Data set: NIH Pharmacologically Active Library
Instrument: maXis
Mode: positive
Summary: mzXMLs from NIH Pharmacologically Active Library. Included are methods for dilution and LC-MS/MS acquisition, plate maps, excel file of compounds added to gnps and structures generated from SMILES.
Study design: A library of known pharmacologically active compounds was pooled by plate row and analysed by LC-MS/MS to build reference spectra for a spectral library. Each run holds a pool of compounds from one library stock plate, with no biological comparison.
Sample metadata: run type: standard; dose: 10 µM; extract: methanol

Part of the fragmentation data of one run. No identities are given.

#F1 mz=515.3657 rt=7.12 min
299.708 / 1.00
358.065 / 0.68
513.419 / 0.68
303.895 / 0.66
458.032 / 0.66
398.685 / 0.57
141.048 / 0.54
417.341 / 0.54
513.464 / 0.53
206.962 / 0.51
513.554 / 0.51
109.101 / 0.49
223.247 / 0.47
282.186 / 0.46

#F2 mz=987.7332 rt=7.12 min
325.271 / 1.00
685.435 / 0.41
686.441 / 0.32
327.211 / 0.22
326.275 / 0.20
663.397 / 0.15
495.303 / 0.15
183.898 / 0.13
560.255 / 0.13
155.984 / 0.13
686.749 / 0.13
321.237 / 0.12
687.434 / 0.12
184.887 / 0.12

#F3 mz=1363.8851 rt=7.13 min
701.408 / 1.00
702.406 / 0.29
607.406 / 0.16
703.419 / 0.15
705.417 / 0.12
495.276 / 0.10
663.455 / 0.09
335.223 / 0.08
551.195 / 0.07
693.803 / 0.07
692.750 / 0.07
239.933 / 0.07
704.426 / 0.06
538.812 / 0.06

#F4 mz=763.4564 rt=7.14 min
685.428 / 1.00
686.443 / 0.92
685.571 / 0.24
435.282 / 0.24
495.259 / 0.24
383.161 / 0.20
117.088 / 0.19
591.018 / 0.19
603.910 / 0.19
100.074 / 0.18
439.198 / 0.18
763.455 / 0.18
419.895 / 0.18
433.241 / 0.18

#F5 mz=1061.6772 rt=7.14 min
399.209 / 1.00
400.211 / 0.25
401.202 / 0.20
685.443 / 0.10
398.263 / 0.06
686.438 / 0.06
339.100 / 0.05
393.208 / 0.04
652.797 / 0.04
399.298 / 0.04
385.830 / 0.04
118.971 / 0.04
372.058 / 0.04
392.860 / 0.04

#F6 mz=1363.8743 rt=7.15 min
701.405 / 1.00
702.408 / 0.35
663.456 / 0.25
685.430 / 0.15
607.404 / 0.12
495.260 / 0.11
394.222 / 0.10
373.368 / 0.10
686.430 / 0.09
704.612 / 0.09
703.398 / 0.09
485.952 / 0.09
600.817 / 0.09
362.871 / 0.08

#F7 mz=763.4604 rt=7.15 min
685.431 / 1.00
686.445 / 0.82
725.377 / 0.33
674.179 / 0.33
439.194 / 0.25
129.991 / 0.24
495.273 / 0.23
686.535 / 0.22
687.458 / 0.21
703.434 / 0.21
197.090 / 0.21
479.054 / 0.21
100.110 / 0.20
434.821 / 0.20

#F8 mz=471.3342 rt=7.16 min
448.944 / 1.00
381.095 / 0.94
93.069 / 0.92
159.053 / 0.88
292.938 / 0.80
352.116 / 0.76
389.224 / 0.66
355.305 / 0.64
249.120 / 0.62
410.211 / 0.60
451.787 / 0.54
378.779 / 0.52
469.315 / 0.50
313.835 / 0.44

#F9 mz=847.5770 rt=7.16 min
685.436 / 1.00
185.114 / 0.39
807.992 / 0.26
268.129 / 0.24
190.158 / 0.24
647.418 / 0.24
183.065 / 0.23
686.428 / 0.23
696.006 / 0.21
187.124 / 0.21
226.953 / 0.19
434.215 / 0.19
519.066 / 0.19
184.111 / 0.18

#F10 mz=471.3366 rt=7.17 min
258.236 / 1.00
123.116 / 0.86
336.112 / 0.83
371.236 / 0.83
123.958 / 0.81
469.367 / 0.81
242.151 / 0.79
109.101 / 0.73
159.091 / 0.71
146.939 / 0.67
191.161 / 0.65
432.379 / 0.65
259.235 / 0.63
468.384 / 0.58

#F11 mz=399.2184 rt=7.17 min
278.079 / 1.00
175.112 / 0.59
325.158 / 0.50
309.089 / 0.49
126.975 / 0.48
324.652 / 0.46
223.021 / 0.44
311.034 / 0.42
330.046 / 0.42
64.094 / 0.41
200.144 / 0.39
222.026 / 0.39
231.061 / 0.38
249.066 / 0.37

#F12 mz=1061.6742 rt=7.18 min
399.213 / 1.00
395.246 / 0.43
401.241 / 0.43
686.435 / 0.38
355.778 / 0.35
358.305 / 0.31
685.444 / 0.31
400.300 / 0.30
404.852 / 0.28
306.788 / 0.27
397.259 / 0.27
397.163 / 0.26
405.320 / 0.26
292.294 / 0.25

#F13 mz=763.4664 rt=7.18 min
685.431 / 1.00
725.374 / 0.27
687.425 / 0.22
686.430 / 0.21
703.439 / 0.20
495.263 / 0.20
416.284 / 0.19
293.125 / 0.18
162.955 / 0.16
470.717 / 0.16
627.698 / 0.15
292.066 / 0.15
228.981 / 0.14
745.350 / 0.14

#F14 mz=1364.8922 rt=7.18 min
701.406 / 1.00
551.321 / 0.53
663.450 / 0.53
702.406 / 0.45
703.403 / 0.31
495.272 / 0.29
664.460 / 0.27
708.519 / 0.18
607.395 / 0.17
603.273 / 0.13
440.207 / 0.12
685.441 / 0.12
552.337 / 0.12
608.374 / 0.11

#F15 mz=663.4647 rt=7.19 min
495.264 / 1.00
439.203 / 0.99
383.140 / 0.89
551.327 / 0.43
327.078 / 0.33
496.267 / 0.31
440.206 / 0.24
384.144 / 0.16
552.329 / 0.16
607.387 / 0.10
251.045 / 0.09
328.081 / 0.07
497.271 / 0.06
608.391 / 0.06

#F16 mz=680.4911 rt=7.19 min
495.263 / 1.00
439.201 / 0.79
551.325 / 0.72
607.386 / 0.48
552.331 / 0.48
383.138 / 0.36
496.265 / 0.28
440.207 / 0.21
327.077 / 0.19
608.384 / 0.16
384.142 / 0.14
663.444 / 0.12
664.451 / 0.10
553.333 / 0.09

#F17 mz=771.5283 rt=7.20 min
685.429 / 1.00
108.080 / 0.81
753.524 / 0.34
551.316 / 0.33
686.443 / 0.33
109.079 / 0.32
93.059 / 0.31
113.069 / 0.29
293.227 / 0.28
495.270 / 0.28
226.950 / 0.27
607.403 / 0.25
669.320 / 0.25
233.147 / 0.25

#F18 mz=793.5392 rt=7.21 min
685.442 / 1.00
130.158 / 0.56
131.163 / 0.47
607.381 / 0.43
175.139 / 0.35
523.378 / 0.29
130.100 / 0.27
495.246 / 0.27
243.131 / 0.26
629.614 / 0.26
703.503 / 0.26
439.200 / 0.25
647.255 / 0.24
464.082 / 0.24

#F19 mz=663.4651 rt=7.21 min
495.265 / 1.00
439.203 / 0.72
383.141 / 0.63
551.326 / 0.42
496.269 / 0.31
327.078 / 0.30
440.207 / 0.22
552.330 / 0.15
384.143 / 0.12
607.388 / 0.09
307.110 / 0.08
328.081 / 0.08
497.271 / 0.07
608.392 / 0.07

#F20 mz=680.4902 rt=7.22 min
495.265 / 1.00
551.326 / 0.79
439.202 / 0.70
496.266 / 0.52
607.389 / 0.51
383.139 / 0.47
440.207 / 0.28
608.396 / 0.25
552.333 / 0.24
327.079 / 0.18
663.447 / 0.13
497.271 / 0.09
664.458 / 0.08
553.335 / 0.07

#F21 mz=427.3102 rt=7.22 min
185.852 / 1.00
347.104 / 0.70
200.891 / 0.66
215.086 / 0.66
324.068 / 0.66
107.938 / 0.64
273.073 / 0.61
184.885 / 0.60
345.234 / 0.60
231.088 / 0.57
424.376 / 0.54
155.023 / 0.52
240.168 / 0.51
297.119 / 0.42

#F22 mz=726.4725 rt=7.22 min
685.434 / 1.00
686.439 / 0.47
687.441 / 0.13
688.435 / 0.02
703.458 / 0.01

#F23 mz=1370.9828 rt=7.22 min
663.451 / 1.00
607.394 / 0.89
664.452 / 0.81
551.326 / 0.68
495.270 / 0.39
708.508 / 0.38
709.510 / 0.34
496.270 / 0.26
608.389 / 0.24
552.333 / 0.18
497.286 / 0.16
610.406 / 0.15
686.435 / 0.13
665.451 / 0.12

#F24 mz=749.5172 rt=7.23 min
709.377 / 1.00
711.374 / 0.73
685.431 / 0.70
710.367 / 0.52
695.357 / 0.34
720.378 / 0.24
452.122 / 0.20
692.043 / 0.20
693.343 / 0.20
145.102 / 0.19
692.409 / 0.19
402.206 / 0.18
712.374 / 0.17
523.247 / 0.17

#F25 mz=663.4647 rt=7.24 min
495.265 / 1.00
439.205 / 0.87
383.141 / 0.84
327.079 / 0.38
496.268 / 0.35
440.207 / 0.34
551.326 / 0.30
384.142 / 0.18
552.329 / 0.15
607.391 / 0.10
251.047 / 0.10
328.082 / 0.08
307.109 / 0.07
147.116 / 0.05

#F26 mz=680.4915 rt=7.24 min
495.267 / 1.00
551.328 / 0.91
439.201 / 0.73
496.268 / 0.68
607.393 / 0.63
383.138 / 0.49
552.331 / 0.38
440.200 / 0.33
608.394 / 0.28
497.277 / 0.15
384.150 / 0.13
663.451 / 0.12
327.076 / 0.11
307.110 / 0.10

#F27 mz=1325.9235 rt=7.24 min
495.267 / 1.00
607.392 / 0.96
663.451 / 0.83
551.326 / 0.82
664.453 / 0.57
608.393 / 0.52
552.331 / 0.37
496.266 / 0.33
439.203 / 0.14
665.462 / 0.10
609.398 / 0.07
497.262 / 0.06
553.332 / 0.06
440.206 / 0.06

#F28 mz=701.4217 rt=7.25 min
701.413 / 1.00
683.425 / 0.94
682.426 / 0.88
674.946 / 0.73
226.953 / 0.68
699.449 / 0.67
682.932 / 0.62
327.060 / 0.60
547.096 / 0.60
685.407 / 0.60
356.008 / 0.57
263.050 / 0.54
431.276 / 0.54
698.394 / 0.52

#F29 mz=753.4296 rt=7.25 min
685.435 / 1.00
709.378 / 0.74
711.375 / 0.72
710.386 / 0.69
686.437 / 0.38
750.506 / 0.27
712.375 / 0.27
692.414 / 0.23
693.349 / 0.22
94.066 / 0.20
320.040 / 0.16
710.660 / 0.16
647.422 / 0.16
695.322 / 0.15

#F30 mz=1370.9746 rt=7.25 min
663.451 / 1.00
607.391 / 0.68
664.452 / 0.49
551.332 / 0.45
495.263 / 0.43
552.328 / 0.26
708.506 / 0.24
608.390 / 0.22
709.513 / 0.16
496.266 / 0.13
666.467 / 0.12
711.368 / 0.11
553.344 / 0.11
686.441 / 0.11
